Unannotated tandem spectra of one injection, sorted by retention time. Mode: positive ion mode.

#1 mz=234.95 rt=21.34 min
{"mz": [114.95, 118.16, 128.35, 128.46, 167.03, 174.98, 196.94, 197.96, 198.93, 200.95, 201.44, 211.99, 213.09, 213.94, 216.94, 222.43, 224.93, 234.95],
 "intensity": [331, 368, 282, 319, 288, 288, 313, 362, 447, 368, 380, 380, 343, 306, 674, 337, 325, 999]}

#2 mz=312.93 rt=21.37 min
{"mz": [110.06, 242.91, 254.94, 258.89, 266.92, 267.93, 271.44, 274.12, 274.40, 274.90, 276.91, 277.93, 279.95, 287.94, 297.90, 300.44, 311.23, 312.93],
 "intensity": [413, 534, 517, 413, 422, 465, 413, 508, 482, 413, 999, 431, 439, 431, 431, 482, 551, 689]}

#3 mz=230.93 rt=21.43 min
{"mz": [122.02, 131.00, 140.92, 159.09, 164.98, 168.93, 180.02, 182.93, 186.93, 188.43, 200.94, 207.14, 208.07, 213.02, 214.92, 217.07, 219.93, 228.25],
 "intensity": [477, 442, 407, 486, 433, 990, 469, 433, 442, 460, 548, 566, 610, 433, 557, 442, 999, 460]}

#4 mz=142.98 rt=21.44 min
{"mz": [97.97, 100.93, 103.96, 106.96, 112.49, 114.13, 115.97, 117.96, 121.96, 124.96, 128.05, 130.56, 131.96, 133.98, 138.94, 141.10],
 "intensity": [220, 287, 999, 345, 397, 73, 742, 330, 602, 330, 323, 353, 287, 279, 433, 301]}

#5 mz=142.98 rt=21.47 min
{"mz": [60.28, 97.96, 103.96, 104.01, 104.05, 104.95, 110.26, 121.96, 121.98, 122.05, 124.98, 131.53, 131.57, 133.98, 137.10, 139.56, 139.65, 142.96],
 "intensity": [262, 434, 884, 467, 82, 401, 123, 761, 418, 467, 999, 377, 459, 761, 303, 377, 139, 319]}

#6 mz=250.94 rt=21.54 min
{"mz": [163.97, 164.08, 180.91, 184.96, 190.80, 191.94, 194.91, 198.92, 201.95, 202.44, 203.45, 205.39, 209.14, 212.40, 213.60, 216.94, 216.99, 234.95],
 "intensity": [294, 238, 254, 264, 233, 325, 254, 451, 238, 279, 269, 249, 238, 233, 309, 953, 233, 999]}

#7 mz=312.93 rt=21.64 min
{"mz": [129.08, 156.88, 162.97, 182.36, 252.66, 259.95, 263.89, 266.91, 269.44, 269.97, 276.91, 278.90, 284.92, 290.90, 294.92, 299.89, 309.42, 312.93],
 "intensity": [357, 370, 324, 324, 410, 324, 417, 324, 344, 318, 522, 370, 377, 364, 999, 318, 404, 490]}

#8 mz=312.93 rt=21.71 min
{"mz": [53.87, 122.91, 214.10, 227.90, 230.90, 231.90, 241.89, 256.60, 276.92, 279.62, 281.07, 291.40, 292.39, 293.98, 298.39, 300.94, 303.90, 312.92],
 "intensity": [500, 490, 518, 526, 446, 473, 419, 508, 999, 518, 428, 490, 446, 482, 508, 482, 473, 839]}

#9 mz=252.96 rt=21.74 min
{"mz": [56.88, 69.89, 76.38, 135.11, 172.90, 198.89, 198.93, 214.93, 214.95, 216.94, 216.94, 226.94, 234.95, 236.96, 241.43, 249.94, 252.96, 253.05],
 "intensity": [181, 184, 188, 191, 211, 177, 177, 375, 218, 170, 256, 198, 999, 188, 191, 188, 303, 174]}

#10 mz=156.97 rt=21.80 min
{"mz": [106.96, 106.99, 115.97, 116.98, 119.95, 124.97, 125.00, 125.47, 129.56, 133.98, 134.98, 135.48, 138.95, 142.98, 143.49, 145.48, 151.98, 154.98],
 "intensity": [184, 276, 280, 339, 184, 999, 188, 196, 196, 639, 280, 255, 213, 435, 226, 201, 217, 268]}

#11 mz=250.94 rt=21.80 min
{"mz": [109.16, 127.94, 138.98, 156.98, 161.55, 163.96, 174.99, 176.00, 182.93, 184.53, 194.92, 194.99, 204.46, 205.09, 209.95, 212.46, 216.94, 234.95],
 "intensity": [442, 458, 374, 374, 412, 427, 359, 366, 343, 420, 336, 397, 412, 381, 389, 374, 999, 663]}

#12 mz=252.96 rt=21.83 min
{"mz": [103.89, 172.97, 198.93, 198.97, 207.65, 213.92, 216.94, 230.07, 230.95, 232.94, 234.82, 234.95, 236.95, 237.94, 238.04, 239.94, 251.10, 252.94],
 "intensity": [375, 389, 805, 361, 389, 354, 611, 347, 402, 375, 395, 999, 354, 430, 416, 402, 368, 368]}

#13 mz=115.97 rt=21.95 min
{"mz": [63.92, 107.56, 110.98],
 "intensity": [999, 761, 238]}

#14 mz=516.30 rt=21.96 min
{"mz": [47.88, 63.64, 65.26, 131.08, 147.13, 208.06, 227.19, 237.16, 239.18, 319.25, 337.25, 355.27, 404.19, 429.13, 462.27, 480.28, 481.28, 498.29],
 "intensity": [227, 252, 290, 323, 239, 466, 231, 319, 227, 227, 277, 239, 239, 256, 999, 902, 512, 327]}

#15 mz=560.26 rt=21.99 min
{"mz": [255.11, 319.13, 338.93, 367.13, 370.90, 379.81, 387.55, 387.75, 406.86, 433.82, 457.13, 472.80, 473.27, 538.86, 541.23, 542.26, 558.24, 560.26],
 "intensity": [198, 185, 253, 177, 219, 253, 219, 198, 198, 202, 211, 173, 261, 190, 177, 181, 278, 999]}

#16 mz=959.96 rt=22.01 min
{"mz": [204.08, 283.17, 451.73, 572.27, 600.96, 712.87, 804.04, 834.64, 860.63, 869.16, 883.38, 891.33, 924.87, 927.04, 928.09, 958.00, 959.97, 960.08],
 "intensity": [311, 205, 225, 251, 165, 364, 251, 225, 218, 258, 265, 271, 218, 185, 139, 212, 999, 318]}

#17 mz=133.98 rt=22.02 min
{"mz": [106.96, 113.97, 116.47, 116.94, 123.48, 124.98, 133.87, 133.98],
 "intensity": [999, 390, 372, 381, 449, 508, 110, 288]}

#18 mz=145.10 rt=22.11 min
{"mz": [98.96, 103.95, 104.00, 106.96, 107.85, 111.87, 118.60, 121.96, 123.98, 126.95, 128.95, 130.01, 131.96, 133.95, 133.98, 134.95, 134.98, 142.98],
 "intensity": [336, 544, 350, 365, 313, 365, 395, 567, 320, 194, 380, 395, 388, 261, 999, 261, 261, 440]}

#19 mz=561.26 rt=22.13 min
{"mz": [122.03, 276.99, 370.89, 392.84, 418.25, 446.16, 449.32, 469.75, 471.05, 486.31, 492.51, 523.56, 534.19, 539.32, 554.23, 558.54, 559.23, 561.26],
 "intensity": [675, 577, 732, 577, 605, 535, 577, 563, 999, 802, 577, 605, 619, 718, 535, 689, 661, 858]}

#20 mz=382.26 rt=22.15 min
{"mz": [135.11, 153.04, 176.20, 224.08, 232.12, 282.89, 283.36, 296.88, 300.89, 310.38, 339.88, 354.74, 358.63, 359.89, 361.54, 374.13, 379.17, 382.26],
 "intensity": [356, 394, 379, 409, 439, 363, 371, 409, 530, 371, 363, 424, 447, 431, 409, 394, 416, 999]}

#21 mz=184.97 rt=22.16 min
{"mz": [97.95, 97.98, 101.95, 118.96, 124.98, 126.97, 133.98, 134.98, 135.48, 135.99, 136.94, 136.98, 142.99, 163.11, 163.96, 163.98, 173.46, 184.97],
 "intensity": [915, 412, 450, 503, 435, 511, 999, 450, 404, 397, 473, 442, 435, 633, 511, 564, 717, 442]}

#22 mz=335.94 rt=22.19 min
{"mz": [137.68, 159.09, 184.05, 227.16, 258.90, 258.94, 261.63, 276.90, 277.14, 288.89, 293.02, 294.91, 296.89, 296.92, 300.95, 303.89, 312.93, 313.11],
 "intensity": [486, 557, 389, 521, 362, 380, 477, 999, 690, 442, 504, 539, 371, 477, 416, 354, 380, 398]}

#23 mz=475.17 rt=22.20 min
{"mz": [213.11, 225.10, 227.12, 239.11, 240.13, 262.93, 271.13, 283.08, 285.12, 299.14, 300.16, 395.21, 421.78, 442.92, 451.54, 456.01, 457.43, 475.17],
 "intensity": [433, 362, 433, 385, 393, 370, 385, 401, 385, 999, 708, 401, 456, 480, 362, 393, 496, 810]}

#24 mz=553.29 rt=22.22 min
{"mz": [119.08, 133.07, 135.11, 161.13, 191.08, 196.08, 209.08, 302.82, 343.88, 386.92, 440.45, 465.12, 498.24, 500.83, 536.23, 536.25, 537.24, 553.29],
 "intensity": [359, 314, 365, 320, 403, 352, 359, 307, 359, 320, 346, 352, 403, 314, 371, 819, 442, 999]}

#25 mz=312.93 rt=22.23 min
{"mz": [47.67, 153.06, 155.09, 165.38, 233.94, 245.45, 251.92, 258.90, 264.56, 267.11, 267.92, 270.11, 271.41, 276.90, 292.95, 297.41, 299.90, 312.93],
 "intensity": [304, 311, 291, 291, 298, 404, 377, 337, 298, 311, 344, 370, 298, 999, 404, 324, 529, 384]}

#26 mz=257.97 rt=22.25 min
{"mz": [133.99, 149.13, 151.02, 151.90, 159.08, 198.93, 200.92, 213.97, 216.94, 226.53, 233.43, 234.72, 234.94, 235.93, 235.96, 236.94, 237.43, 257.97],
 "intensity": [333, 279, 333, 284, 355, 415, 289, 273, 590, 388, 317, 279, 999, 322, 262, 470, 279, 333]}

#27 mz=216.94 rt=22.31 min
{"mz": [116.93, 139.15, 152.95, 158.05, 158.54, 159.96, 160.05, 164.06, 167.04, 170.97, 175.92, 176.05, 185.05, 191.94, 195.47, 199.15, 200.95, 206.44],
 "intensity": [472, 454, 409, 518, 481, 445, 400, 463, 999, 445, 418, 445, 400, 400, 454, 472, 454, 409]}

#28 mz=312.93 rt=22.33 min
{"mz": [137.45, 212.21, 219.94, 239.94, 244.13, 259.47, 276.90, 276.94, 278.91, 281.89, 290.90, 293.90, 294.92, 295.89, 296.91, 305.39, 305.59, 312.93],
 "intensity": [476, 394, 387, 408, 380, 380, 591, 340, 449, 326, 326, 517, 999, 353, 326, 353, 326, 870]}

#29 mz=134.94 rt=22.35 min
{"mz": [85.98, 106.96, 107.07, 108.19, 115.97, 116.93, 120.09, 120.94, 124.97, 126.04, 134.95],
 "intensity": [397, 420, 397, 236, 999, 579, 488, 351, 320, 458, 359]}

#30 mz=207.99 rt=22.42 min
{"mz": [120.95, 125.98, 142.42, 144.08, 152.89, 161.02, 166.95, 168.95, 169.53, 173.86, 175.95, 176.45, 184.96, 186.97, 188.11, 199.06, 201.97, 204.45],
 "intensity": [265, 311, 324, 278, 370, 318, 258, 318, 298, 251, 370, 384, 999, 370, 271, 258, 344, 357]}

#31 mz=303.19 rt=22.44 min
{"mz": [113.98, 180.97, 187.06, 201.01, 216.98, 239.93, 245.89, 256.57, 262.62, 267.54, 270.91, 275.04, 277.59, 286.93, 301.07, 301.13, 303.19, 303.21],
 "intensity": [396, 405, 459, 468, 405, 423, 396, 423, 558, 468, 405, 450, 396, 774, 414, 486, 666, 999]}

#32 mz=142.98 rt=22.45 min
{"mz": [97.96, 103.95, 104.02, 109.09, 116.93, 120.03, 121.97, 124.70, 124.97, 131.96, 133.98, 134.48, 134.94, 138.95, 140.06, 142.99],
 "intensity": [323, 257, 330, 198, 301, 242, 999, 367, 485, 287, 404, 338, 367, 198, 316, 492]}

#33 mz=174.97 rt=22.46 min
{"mz": [115.98, 133.01, 133.98, 134.94, 134.98, 136.49, 136.94, 136.97, 138.95, 141.00, 156.96, 156.98, 157.96, 158.01, 163.97, 165.96, 170.97, 174.97],
 "intensity": [252, 252, 378, 333, 211, 256, 418, 207, 321, 211, 650, 256, 272, 272, 215, 215, 207, 999]}

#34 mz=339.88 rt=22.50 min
{"mz": [99.87, 111.97, 141.09, 219.18, 252.67, 258.91, 265.08, 267.48, 290.89, 290.92, 294.96, 295.72, 300.37, 301.41, 303.98, 314.15, 323.62, 337.37],
 "intensity": [580, 455, 410, 999, 508, 437, 508, 428, 678, 419, 455, 490, 589, 419, 508, 428, 473, 616]}

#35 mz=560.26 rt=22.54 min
{"mz": [216.10, 271.87, 290.79, 295.29, 363.30, 364.31, 364.35, 459.46, 474.82, 478.77, 481.96, 501.33, 514.20, 523.78, 551.71, 557.26, 558.67, 560.27],
 "intensity": [293, 299, 287, 251, 335, 520, 239, 287, 275, 311, 281, 329, 263, 311, 359, 604, 275, 999]}

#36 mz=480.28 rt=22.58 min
{"mz": [119.09, 121.10, 126.02, 133.10, 159.12, 169.10, 185.13, 199.15, 319.23, 359.07, 377.09, 382.93, 399.25, 462.05, 462.26, 477.67, 478.59, 480.28],
 "intensity": [331, 512, 704, 421, 849, 355, 656, 536, 457, 379, 337, 397, 343, 343, 463, 343, 361, 999]}

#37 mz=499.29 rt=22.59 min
{"mz": [74.68, 159.13, 189.15, 232.12, 295.56, 335.96, 376.54, 384.08, 393.50, 395.56, 436.84, 441.82, 452.56, 454.56, 456.60, 469.19, 480.27, 487.19],
 "intensity": [393, 410, 452, 461, 410, 478, 452, 418, 401, 427, 418, 452, 555, 487, 435, 401, 999, 444]}

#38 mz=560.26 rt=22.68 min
{"mz": [107.08, 147.12, 158.04, 229.20, 241.24, 253.19, 272.58, 296.25, 363.31, 364.30, 381.33, 422.21, 443.20, 469.13, 508.53, 519.10, 557.37, 560.26],
 "intensity": [212, 278, 146, 270, 204, 228, 154, 223, 294, 196, 225, 156, 143, 167, 146, 156, 326, 999]}

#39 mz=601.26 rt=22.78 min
{"mz": [114.08, 255.16, 299.14, 301.16, 302.18, 303.13, 313.15, 471.23, 478.24, 482.77, 498.78, 521.52, 523.67, 536.78, 572.25, 583.26, 594.56, 599.28],
 "intensity": [472, 407, 999, 370, 518, 379, 657, 416, 694, 398, 481, 389, 592, 398, 389, 379, 426, 389]}

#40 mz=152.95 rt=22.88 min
{"mz": [64.12, 82.79, 110.01, 110.98, 110.99, 116.49, 119.05, 121.00, 128.06, 134.50, 136.08, 136.94, 137.05, 137.91, 139.56, 143.07, 152.95, 153.06],
 "intensity": [556, 409, 356, 409, 321, 460, 530, 339, 426, 478, 321, 426, 330, 321, 999, 452, 782, 374]}

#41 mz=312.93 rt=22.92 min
{"mz": [49.28, 50.68, 113.56, 130.18, 169.94, 190.05, 215.54, 221.46, 230.89, 253.44, 258.90, 260.93, 276.91, 281.93, 289.91, 292.91, 294.92, 312.93],
 "intensity": [341, 384, 317, 299, 292, 317, 457, 366, 500, 299, 292, 305, 999, 311, 329, 341, 451, 292]}

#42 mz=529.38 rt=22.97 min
{"mz": [116.75, 123.03, 130.05, 335.23, 340.90, 342.28, 355.32, 360.09, 396.09, 396.86, 409.57, 433.54, 448.59, 460.25, 460.51, 464.88, 519.24, 529.39],
 "intensity": [338, 364, 297, 317, 304, 459, 317, 297, 297, 331, 391, 297, 324, 371, 385, 344, 371, 999]}

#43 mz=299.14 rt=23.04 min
{"mz": [51.09, 163.97, 181.98, 199.99, 243.48, 245.03, 250.61, 267.57, 268.62, 269.12, 277.63, 278.13, 279.15, 286.63, 286.67, 287.14, 287.64, 295.64],
 "intensity": [250, 807, 329, 358, 258, 246, 258, 258, 350, 250, 999, 425, 262, 607, 237, 366, 395, 857]}

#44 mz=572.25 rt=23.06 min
{"mz": [300.13, 306.86, 329.89, 350.99, 431.23, 469.12, 484.53, 487.19, 494.85, 506.74, 515.24, 522.24, 536.23, 552.20, 554.24, 554.74, 555.26, 570.23],
 "intensity": [245, 276, 260, 276, 245, 255, 317, 265, 270, 260, 276, 302, 255, 343, 515, 297, 505, 999]}

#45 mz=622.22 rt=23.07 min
{"mz": [242.99, 339.01, 431.85, 518.33, 522.34, 527.22, 530.01, 540.29, 555.25, 560.22, 562.66, 576.24, 584.21, 586.48, 587.45, 604.71, 604.75, 622.23],
 "intensity": [297, 255, 270, 229, 234, 276, 265, 250, 359, 239, 250, 323, 281, 250, 328, 229, 234, 999]}

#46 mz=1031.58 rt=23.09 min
{"mz": [108.01, 126.02, 159.11, 253.20, 320.25, 394.23, 462.31, 463.34, 479.46, 480.28, 481.00, 481.29, 498.27, 900.74, 964.78, 981.00, 1011.33, 1031.58],
 "intensity": [389, 412, 325, 373, 507, 452, 396, 491, 389, 999, 412, 404, 579, 412, 412, 365, 460, 611]}

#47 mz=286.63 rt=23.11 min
{"mz": [137.85, 152.96, 160.83, 161.03, 184.03, 198.94, 213.43, 215.01, 220.94, 233.90, 245.49, 246.90, 253.20, 254.85, 256.08, 269.61, 270.41, 286.30],
 "intensity": [956, 657, 828, 685, 914, 728, 685, 671, 728, 999, 899, 628, 628, 642, 771, 685, 642, 628]}

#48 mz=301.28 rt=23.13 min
{"mz": [133.10, 167.96, 217.09, 217.95, 240.23, 241.09, 243.43, 257.94, 267.07, 269.13, 275.63, 278.62, 279.12, 283.13, 287.12, 287.63, 297.63, 301.29],
 "intensity": [154, 143, 178, 140, 999, 154, 167, 145, 143, 145, 162, 162, 199, 164, 267, 151, 162, 145]}

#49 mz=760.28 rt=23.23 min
{"mz": [155.44, 184.07, 297.12, 398.22, 625.27, 641.72, 654.39, 660.26, 677.73, 703.93, 704.96, 713.01, 729.48, 741.30, 756.54, 758.56, 760.31, 760.58],
 "intensity": [305, 999, 272, 428, 260, 311, 305, 331, 266, 253, 253, 240, 285, 344, 285, 331, 344, 422]}

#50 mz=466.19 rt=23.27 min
{"mz": [297.12, 319.04, 348.17, 355.11, 366.81, 378.14, 387.85, 389.15, 392.16, 406.17, 419.57, 438.78, 439.60, 448.19, 448.91, 461.16, 463.55, 466.19],
 "intensity": [363, 294, 300, 310, 294, 294, 347, 500, 479, 389, 326, 321, 300, 305, 305, 321, 321, 999]}

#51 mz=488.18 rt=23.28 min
{"mz": [115.06, 214.29, 287.14, 350.88, 360.54, 368.88, 400.13, 400.86, 416.85, 425.58, 429.85, 433.36, 440.82, 446.86, 471.21, 473.24, 482.87, 488.18],
 "intensity": [440, 376, 385, 358, 495, 394, 477, 504, 431, 467, 532, 541, 559, 431, 394, 431, 376, 999]}

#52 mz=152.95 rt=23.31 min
{"mz": [97.99, 110.01, 110.98, 112.55, 116.97, 119.04, 123.00, 130.51, 130.56, 134.94, 137.06, 139.05, 139.56, 143.00, 146.67, 148.56, 149.07, 149.52],
 "intensity": [223, 229, 217, 265, 241, 265, 361, 355, 999, 235, 349, 253, 343, 343, 211, 265, 217, 259]}

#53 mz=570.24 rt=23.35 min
{"mz": [163.97, 245.72, 265.17, 354.14, 378.34, 426.50, 430.00, 456.48, 461.06, 464.31, 478.79, 516.19, 518.20, 522.80, 523.50, 552.24, 554.24, 570.24],
 "intensity": [322, 180, 177, 161, 177, 215, 180, 190, 180, 212, 228, 152, 158, 168, 183, 205, 247, 999]}

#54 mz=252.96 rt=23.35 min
{"mz": [102.57, 114.80, 174.93, 184.89, 190.03, 191.14, 198.89, 198.93, 200.94, 216.94, 230.36, 230.93, 231.93, 234.95, 234.98, 236.96, 251.15, 252.96],
 "intensity": [316, 289, 266, 289, 244, 311, 261, 289, 266, 500, 339, 244, 300, 999, 244, 294, 244, 250]}

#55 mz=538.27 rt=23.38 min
{"mz": [116.17, 144.48, 156.05, 163.07, 175.13, 217.48, 293.03, 323.11, 432.83, 450.85, 455.85, 489.47, 498.50, 503.52, 518.33, 520.29, 536.22, 538.28],
 "intensity": [273, 285, 331, 273, 279, 407, 279, 302, 302, 302, 285, 273, 447, 337, 389, 372, 320, 999]}

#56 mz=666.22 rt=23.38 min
{"mz": [164.07, 438.72, 448.14, 461.81, 462.54, 489.70, 498.99, 533.07, 568.03, 570.24, 570.32, 571.24, 571.34, 572.25, 573.23, 588.25, 591.23, 634.73],
 "intensity": [58, 74, 56, 81, 52, 59, 52, 65, 59, 999, 58, 486, 62, 108, 123, 281, 56, 64]}

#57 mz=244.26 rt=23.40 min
{"mz": [134.94, 144.59, 148.47, 156.99, 187.11, 200.57, 202.47, 202.77, 203.90, 209.66, 212.12, 221.93, 222.61, 227.11, 230.45, 230.93, 231.92, 244.27],
 "intensity": [386, 445, 462, 445, 479, 420, 571, 420, 462, 596, 462, 546, 411, 495, 420, 420, 495, 999]}

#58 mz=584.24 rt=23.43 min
{"mz": [347.40, 397.28, 402.08, 421.92, 429.84, 454.14, 473.83, 475.69, 479.79, 513.00, 522.20, 524.09, 528.05, 532.18, 533.18, 537.53, 550.19, 568.20],
 "intensity": [363, 363, 429, 371, 388, 454, 479, 537, 528, 405, 553, 388, 371, 999, 561, 462, 503, 759]}

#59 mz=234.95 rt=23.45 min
{"mz": [144.47, 146.92, 166.55, 168.12, 169.94, 178.92, 183.93, 184.07, 192.44, 193.46, 195.43, 196.95, 198.04, 198.93, 216.94, 218.94, 223.44, 234.95],
 "intensity": [414, 405, 477, 441, 414, 378, 486, 387, 405, 441, 468, 495, 441, 621, 999, 378, 405, 648]}

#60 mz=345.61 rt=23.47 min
{"mz": [128.12, 240.94, 241.04, 262.92, 274.45, 294.63, 295.58, 314.12, 316.11, 322.61, 324.10, 325.10, 331.61, 332.11, 334.61, 337.11, 341.93, 345.61],
 "intensity": [505, 534, 505, 640, 485, 631, 495, 708, 601, 495, 495, 553, 505, 534, 543, 893, 534, 999]}

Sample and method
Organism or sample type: Mus musculus
Acquired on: maXis
Material: intestine
Data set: Autism MIA mouse model 20140808
Keywords: proteomics
